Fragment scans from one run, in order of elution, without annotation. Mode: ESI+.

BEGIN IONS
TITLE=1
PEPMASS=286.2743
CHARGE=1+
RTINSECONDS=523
118.0859 49
286.2735 999
END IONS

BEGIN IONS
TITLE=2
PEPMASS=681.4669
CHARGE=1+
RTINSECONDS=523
680.4615 653
681.4644 999
681.6091 27
END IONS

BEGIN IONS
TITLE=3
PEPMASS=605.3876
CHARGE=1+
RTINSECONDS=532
605.3854 999
END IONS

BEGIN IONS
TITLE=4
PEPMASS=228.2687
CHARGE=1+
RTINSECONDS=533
227.0842 126
227.9989 692
228.0950 999
228.1380 29
228.2676 210
END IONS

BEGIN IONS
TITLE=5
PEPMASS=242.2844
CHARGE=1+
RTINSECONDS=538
241.0852 7
242.0154 61
242.0728 107
242.0960 253
242.1065 143
242.1518 31
242.2835 999
END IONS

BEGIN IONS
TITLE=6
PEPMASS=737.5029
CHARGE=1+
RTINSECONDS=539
737.5001 999
END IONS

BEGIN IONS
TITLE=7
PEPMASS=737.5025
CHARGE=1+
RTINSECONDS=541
737.4998 999
END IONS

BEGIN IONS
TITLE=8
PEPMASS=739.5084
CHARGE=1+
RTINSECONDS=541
737.4999 250
739.5041 999
END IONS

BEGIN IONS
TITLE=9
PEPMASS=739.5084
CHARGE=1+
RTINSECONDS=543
738.5031 999
738.6677 30
739.5052 781
739.6694 22
END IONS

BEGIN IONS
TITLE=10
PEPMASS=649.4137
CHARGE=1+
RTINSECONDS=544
649.4124 999
END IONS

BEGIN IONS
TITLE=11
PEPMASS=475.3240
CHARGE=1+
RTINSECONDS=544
474.2738 470
475.2751 97
475.3242 999
END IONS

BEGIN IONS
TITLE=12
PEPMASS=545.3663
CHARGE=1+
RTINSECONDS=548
503.3169 7
545.3644 999
END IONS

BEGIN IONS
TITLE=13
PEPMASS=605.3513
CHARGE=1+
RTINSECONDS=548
605.3474 999
END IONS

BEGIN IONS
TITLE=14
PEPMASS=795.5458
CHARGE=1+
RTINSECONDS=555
385.2159 6
795.5422 999
END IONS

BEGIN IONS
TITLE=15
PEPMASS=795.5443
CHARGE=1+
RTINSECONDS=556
795.5421 999
795.7240 32
END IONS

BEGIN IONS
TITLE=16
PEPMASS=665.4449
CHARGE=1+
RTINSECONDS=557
665.4421 999
665.5820 31
END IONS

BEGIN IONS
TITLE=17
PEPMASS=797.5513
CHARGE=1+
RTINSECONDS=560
795.5405 79
797.5447 999
END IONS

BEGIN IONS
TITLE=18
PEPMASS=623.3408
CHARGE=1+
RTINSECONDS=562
517.6030 5
623.3383 999
END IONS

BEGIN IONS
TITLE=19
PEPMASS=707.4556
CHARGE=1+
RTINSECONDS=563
707.4530 999
END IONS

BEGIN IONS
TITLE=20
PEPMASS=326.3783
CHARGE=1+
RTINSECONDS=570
325.3286 18
326.0115 34
326.1090 162
326.3771 999
END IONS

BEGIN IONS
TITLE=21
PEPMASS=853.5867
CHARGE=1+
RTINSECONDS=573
853.5819 999
853.7227 28
853.7867 31
END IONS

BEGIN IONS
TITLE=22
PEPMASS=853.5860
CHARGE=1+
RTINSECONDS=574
853.5822 999
853.7198 48
853.7867 38
END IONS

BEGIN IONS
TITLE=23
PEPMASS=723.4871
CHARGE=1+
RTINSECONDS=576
722.4351 235
723.4833 999
END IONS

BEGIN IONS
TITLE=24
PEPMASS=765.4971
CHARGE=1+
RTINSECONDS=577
765.4937 999
765.6132 32
765.6669 32
END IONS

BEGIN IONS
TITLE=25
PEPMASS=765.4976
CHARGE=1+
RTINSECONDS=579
765.4941 999
END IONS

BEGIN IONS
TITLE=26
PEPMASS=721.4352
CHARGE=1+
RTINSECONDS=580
721.4316 999
721.5886 28
END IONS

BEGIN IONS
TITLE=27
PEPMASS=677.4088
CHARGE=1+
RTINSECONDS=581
677.4058 999
END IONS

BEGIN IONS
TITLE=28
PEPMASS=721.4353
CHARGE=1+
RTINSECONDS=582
86.9002 5
93.8684 6
117.8902 6
140.8457 6
163.8177 6
218.0956 5
251.0772 9
300.7084 6
320.0374 5
357.7361 6
489.1403 7
504.4449 6
508.9634 6
621.9510 7
721.4416 999
END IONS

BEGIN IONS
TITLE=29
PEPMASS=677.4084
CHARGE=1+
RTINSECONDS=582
677.4057 999
END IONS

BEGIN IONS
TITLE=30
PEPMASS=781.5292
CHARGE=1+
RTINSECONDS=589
781.5247 999
END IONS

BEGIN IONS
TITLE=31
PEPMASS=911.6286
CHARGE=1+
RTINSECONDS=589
911.6237 999
911.7773 41
911.8494 37
END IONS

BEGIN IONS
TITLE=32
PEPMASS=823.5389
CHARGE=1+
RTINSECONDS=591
823.5350 999
823.6675 35
823.7285 32
END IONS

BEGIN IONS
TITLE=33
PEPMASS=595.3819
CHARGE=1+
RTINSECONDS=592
595.3793 999
END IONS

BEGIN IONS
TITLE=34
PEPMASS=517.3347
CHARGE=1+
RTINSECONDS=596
507.2916 9
517.3347 999
END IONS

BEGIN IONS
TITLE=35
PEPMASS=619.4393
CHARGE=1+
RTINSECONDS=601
619.4370 999
END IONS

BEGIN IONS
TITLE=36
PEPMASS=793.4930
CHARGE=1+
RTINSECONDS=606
793.4893 999
END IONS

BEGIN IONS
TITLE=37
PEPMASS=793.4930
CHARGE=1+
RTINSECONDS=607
793.4896 999
793.6720 31
END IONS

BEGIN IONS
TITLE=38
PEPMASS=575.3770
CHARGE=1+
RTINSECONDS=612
574.4046 50
575.4166 999
575.5246 29
END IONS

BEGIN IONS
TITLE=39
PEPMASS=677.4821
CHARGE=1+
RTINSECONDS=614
677.4792 999
END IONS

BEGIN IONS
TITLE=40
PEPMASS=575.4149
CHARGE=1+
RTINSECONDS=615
574.4020 15
575.4106 999
END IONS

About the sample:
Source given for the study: environmental samples
Mass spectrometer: LTQ Orbitrap Elite
Sample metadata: setting: river water (Tijuana River); method: LC-MS/MS positive mode, LTQ Orbitrap Elite; material: seawater or river water; site: Tijuana River; extract: PPL solid-phase extraction; latitude and longitude as deposited: 32.55 N, 117.08 W
Dataset: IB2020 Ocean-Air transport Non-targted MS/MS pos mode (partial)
